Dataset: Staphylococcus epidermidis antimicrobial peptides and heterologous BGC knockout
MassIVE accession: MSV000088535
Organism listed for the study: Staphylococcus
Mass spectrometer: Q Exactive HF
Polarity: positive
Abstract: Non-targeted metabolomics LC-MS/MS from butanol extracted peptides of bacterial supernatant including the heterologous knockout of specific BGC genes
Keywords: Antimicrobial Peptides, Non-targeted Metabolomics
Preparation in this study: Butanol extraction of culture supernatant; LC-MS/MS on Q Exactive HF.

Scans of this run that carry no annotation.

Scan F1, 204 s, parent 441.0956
50.924 2
297.160 3
303.318 3
329.808 2
339.027 34
341.147 2
374.148 2
423.230 2
441.096 100

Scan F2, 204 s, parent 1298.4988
192.230 2
303.312 4
303.347 4
412.159 11
452.192 5
507.200 5
517.158 3
537.867 2
552.222 7
619.223 4
661.271 5
680.225 3
725.244 6
732.311 4
769.274 5
835.393 3
932.306 4
941.385 6
974.353 6
976.332 7
1018.368 10
1253.465 5
1254.479 11
1298.499 100

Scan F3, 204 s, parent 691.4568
96.885 4
162.151 4
176.858 4
217.814 22
303.309 5
303.344 5
341.839 4
353.230 100
354.236 7
361.215 20
503.059 4
566.279 4
624.748 4
633.575 5

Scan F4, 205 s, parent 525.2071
52.914 2
66.017 2
230.090 6
245.090 10
259.080 6
275.112 28
285.099 2
302.099 5
480.186 44
496.833 3
525.206 100

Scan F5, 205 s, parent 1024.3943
122.020 6
128.034 5
149.071 8
169.061 23
182.093 17
184.054 13
195.078 6
200.108 4
208.107 6
209.092 37
210.088 7
222.124 100
224.049 7
248.140 84
250.120 9
259.086 10
276.134 14
285.102 17
303.333 15
311.134 8
330.122 8
431.207 27
459.194 6
476.167 7
504.166 8
706.575 6
725.277 9
743.292 11

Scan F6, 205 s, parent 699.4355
229.075 11
241.111 3
247.085 4
251.096 4
269.106 22
287.116 3
333.174 13
351.184 16
369.195 100
387.205 9

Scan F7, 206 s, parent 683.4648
213.098 17
231.108 19
241.093 9
243.145 11
253.128 15
271.139 12
303.327 18
317.198 18
335.206 74
353.218 100
356.957 5
371.134 9
371.228 29

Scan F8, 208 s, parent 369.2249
211.066 10
213.080 7
217.076 6
219.082 23
229.075 100
239.096 14
241.111 13
243.090 9
247.086 37
252.092 6
255.090 12
257.105 6
259.121 9
269.106 46
287.115 8
303.335 6
327.078 32
333.172 51
351.182 60

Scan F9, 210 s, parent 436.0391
162.037 31
163.041 36
176.052 6
177.056 9
178.032 42
179.035 49
186.037 18
187.040 34
202.053 16
203.061 15
204.047 10
204.068 15
205.051 16
214.051 22
217.826 18
217.852 8
235.016 8
237.014 12
274.073 8
278.023 9
280.021 9
302.994 9
303.996 21
314.992 28
315.996 100
334.008 9
376.017 17
436.038 78

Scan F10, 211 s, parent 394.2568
124.003 5
217.253 32
246.846 5
264.156 18
303.332 12
304.134 6
394.257 100

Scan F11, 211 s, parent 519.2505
116.016 2
139.084 5
219.136 9
273.165 2
389.188 14
399.679 2
405.911 3
417.177 3
445.173 4
447.292 21
501.235 6
519.245 100

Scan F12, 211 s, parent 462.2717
71.086 3
136.062 100
193.122 10
303.335 5
462.273 19

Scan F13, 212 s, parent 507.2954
117.953 28
219.072 42
219.093 100
303.329 32
327.227 64
329.248 98

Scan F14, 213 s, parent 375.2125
221.035 2
223.050 3
226.159 4
227.163 6
229.055 10
253.058 3
303.322 4
375.215 100

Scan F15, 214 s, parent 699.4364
75.924 3
87.914 4
218.170 14
239.095 9
241.111 4
251.095 4
255.088 6
257.105 9
259.122 4
269.106 25
287.117 4
303.334 5
333.173 6
351.186 24
369.195 100
387.206 45
410.218 5

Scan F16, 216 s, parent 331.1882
88.887 3
94.113 3
120.080 7
136.062 6
137.063 3
203.107 14
216.942 20
236.115 3
303.331 6
313.177 13
331.185 100

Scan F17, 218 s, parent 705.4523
257.065 5
275.076 14
293.086 15
353.230 6
357.153 3
375.164 18
375.212 100
415.176 4
433.185 9
451.198 7

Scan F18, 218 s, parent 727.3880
59.920 4
149.077 5
156.197 5
193.915 5
219.068 15
219.092 11
235.131 10
275.036 7
301.053 11
303.334 7
315.068 27
335.219 6
353.229 13
375.211 100
397.149 14
415.156 19
469.169 7
491.186 22
509.200 10
539.183 5
591.277 14

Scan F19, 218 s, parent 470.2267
99.920 4
157.897 5
188.068 8
224.089 24
285.015 4
303.336 11
316.884 4
371.158 100
470.225 52

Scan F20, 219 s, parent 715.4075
72.938 5
229.052 19
237.057 5
241.052 7
245.047 7
249.058 3
255.068 8
257.083 21
267.068 100
275.058 7
285.078 54
303.315 5
303.351 3
308.096 5
349.146 23
367.156 33
385.167 57

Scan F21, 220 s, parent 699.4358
241.111 7
251.095 4
255.090 5
269.106 22
287.118 5
333.174 5
351.184 13
369.195 100
387.205 22
410.221 4

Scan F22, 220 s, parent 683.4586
66.082 5
113.118 6
134.956 5
219.083 24
253.128 9
303.328 8
335.208 16
353.174 12
353.218 100
371.227 10
511.360 8

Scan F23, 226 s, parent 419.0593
57.071 9
148.022 4
164.017 4
165.024 14
178.032 18
178.069 6
181.977 3
190.069 15
206.063 38
207.071 97
214.069 11
217.151 10
229.080 5
230.086 3
231.095 6
232.079 7
241.080 6
258.082 3
259.090 5
262.045 9
286.979 3
298.981 8
303.327 3
305.051 5
329.028 9
341.028 43
359.037 11
419.059 100

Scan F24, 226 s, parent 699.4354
241.111 6
251.096 4
255.091 4
259.121 5
269.106 20
287.117 3
333.175 6
351.185 16
369.195 100
387.205 41
410.223 4

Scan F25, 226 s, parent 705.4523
253.055 5
257.066 5
275.077 15
293.087 18
303.339 4
352.312 3
353.231 8
357.156 5
375.164 17
375.212 100
429.174 4
433.182 6
451.199 5
608.221 4

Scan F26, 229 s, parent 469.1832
133.065 100
136.040 6
140.850 4
150.023 13
158.977 10
176.944 14
196.016 20
206.034 5
219.074 14
239.022 11
241.006 8
267.950 9
291.993 6
303.312 5
314.982 6
319.114 21
414.958 5
426.958 14
469.183 98

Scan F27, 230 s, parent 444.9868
56.966 10
74.931 7
93.062 5
98.976 100
116.986 99
132.057 5
134.997 65
140.001 5
153.007 10
158.012 7
177.065 5
202.123 13
205.028 16
241.747 5
251.022 9
303.340 11
335.272 5
398.185 5
402.978 7
420.985 5

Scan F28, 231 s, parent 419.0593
57.071 62
85.065 3
107.050 4
146.060 4
148.021 34
148.075 4
164.016 25
165.024 100
172.021 10
188.040 4
189.048 7
190.032 9
207.070 3
217.043 5
218.894 11
219.998 5
232.206 4
263.004 4
286.980 17
298.981 54
316.991 10
335.001 8
419.059 62

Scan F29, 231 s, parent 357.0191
84.060 20
151.946 23
218.208 100
243.185 33
256.017 89
303.324 34
311.254 34

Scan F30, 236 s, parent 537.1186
76.034 6
87.102 6
217.163 41
267.065 100
271.062 32
283.061 10
303.320 9

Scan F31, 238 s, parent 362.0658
64.052 1
177.204 1
188.034 2
200.035 2
217.264 6
222.878 1
244.024 17
262.085 1
287.836 1
303.324 2
306.075 3
318.076 10
362.066 100

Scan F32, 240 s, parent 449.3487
57.071 11
74.097 92
292.202 4
293.186 4
302.186 8
376.259 100

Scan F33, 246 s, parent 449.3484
57.071 12
74.097 99
292.202 3
293.186 4
302.186 8
376.259 100

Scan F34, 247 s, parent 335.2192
61.989 4
164.042 4
219.074 12
219.095 3
221.206 3
244.099 4
290.235 5
335.219 100

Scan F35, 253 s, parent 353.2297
59.964 2
87.967 2
109.004 2
172.168 2
303.326 3
335.219 11
353.230 100

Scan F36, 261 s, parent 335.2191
187.086 13
217.788 20
234.023 6
235.224 4
303.318 6
335.219 100

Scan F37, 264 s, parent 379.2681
57.071 15
58.074 8
60.951 1
96.936 1
109.064 1
125.071 1
126.056 1
209.129 2
210.132 4
211.134 4
212.137 3
219.133 1
220.136 1
238.980 1
276.178 1
277.182 2
278.183 2
292.202 1
293.206 2
294.207 3
295.208 3
296.194 6
303.189 3
303.327 3
304.190 5
305.195 12
361.256 1
379.268 100

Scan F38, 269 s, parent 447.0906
178.033 15
190.069 8
206.064 37
207.071 100
214.068 5
218.190 13
260.238 10
262.047 5
329.029 7
341.027 29
359.039 12
447.091 98

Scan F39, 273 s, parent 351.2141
88.930 5
119.028 4
144.081 6
156.940 5
219.058 16
219.083 9
333.203 20
351.214 100

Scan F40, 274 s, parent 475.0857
57.071 52
135.971 5
162.037 42
176.053 10
178.032 100
186.037 26
201.048 11
202.056 8
203.043 5
203.064 13
204.048 18
207.999 5
213.049 12
220.079 21
231.060 5
234.014 18
249.025 8
273.070 13
277.020 12
300.997 19
303.335 8
312.996 86
331.009 7
355.043 13
373.016 15
415.066 9
417.282 7
475.086 98

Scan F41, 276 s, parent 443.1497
112.125 5
137.096 6
188.107 26
202.123 74
215.765 6
230.155 7
231.162 28
256.134 14
309.056 13
335.072 6
365.119 31
440.846 8
443.148 100

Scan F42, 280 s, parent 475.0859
162.038 3
163.021 3
178.032 5
181.977 4
186.037 6
192.988 4
204.085 18
218.099 8
220.079 91
228.084 10
243.095 8
244.102 4
245.111 8
246.095 14
255.096 9
271.970 5
272.098 5
273.106 4
276.061 12
291.073 3
303.327 7
315.118 13
319.067 7
343.043 14
355.043 61
373.056 6
415.064 27
475.086 100

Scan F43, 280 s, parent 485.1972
57.071 11
77.101 4
136.936 4
188.107 35
202.123 62
202.158 6
214.158 5
219.058 7
231.162 37
295.039 6
309.057 11
321.057 7
322.059 4
335.074 7
365.119 40
383.130 6
428.078 4
441.843 7
485.197 100

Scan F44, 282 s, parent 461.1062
57.071 17
85.065 3
178.032 17
178.069 3
190.069 10
206.063 39
207.071 98
207.094 4
214.068 6
216.887 5
216.913 8
230.087 3
232.079 5
259.089 6
262.045 6
329.028 7
341.028 31
359.038 12
461.106 100

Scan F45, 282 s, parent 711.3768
229.052 10
245.047 5
303.321 4
347.131 17
365.088 4
365.141 100
383.152 22
406.166 6

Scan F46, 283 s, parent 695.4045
51.013 7
213.080 9
219.055 23
229.074 34
231.089 8
247.086 12
255.091 14
271.126 7
349.168 23
365.140 11
367.180 100
385.188 41

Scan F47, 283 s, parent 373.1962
59.901 4
80.064 4
80.987 3
128.131 4
131.085 4
217.081 7
218.261 16
241.055 6
311.196 5
327.195 5
337.128 5
355.135 10
355.186 27
373.195 100

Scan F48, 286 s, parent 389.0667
57.071 100
82.003 4
85.066 14
99.024 5
106.042 9
132.057 5
136.040 23
177.066 29
189.138 10
206.037 8
219.057 11
241.006 17
274.998 4
286.999 18
303.318 7

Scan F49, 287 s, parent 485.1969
57.071 11
188.107 30
202.123 66
231.162 34
240.890 6
293.022 7
303.320 10
309.056 14
335.071 8
365.118 37
441.844 11
446.252 6
485.196 100

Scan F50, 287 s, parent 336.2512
81.034 24
164.145 4
287.309 4
303.322 5
336.253 100

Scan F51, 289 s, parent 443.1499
89.921 4
146.060 4
181.978 3
188.107 32
201.114 4
202.123 76
202.157 4
217.137 15
230.154 6
231.161 30
236.102 3
239.999 3
256.132 6
295.042 5
303.310 4
303.343 5
309.056 8
321.054 6
323.073 4
335.072 7
365.118 39
383.129 4
425.313 3
443.149 100
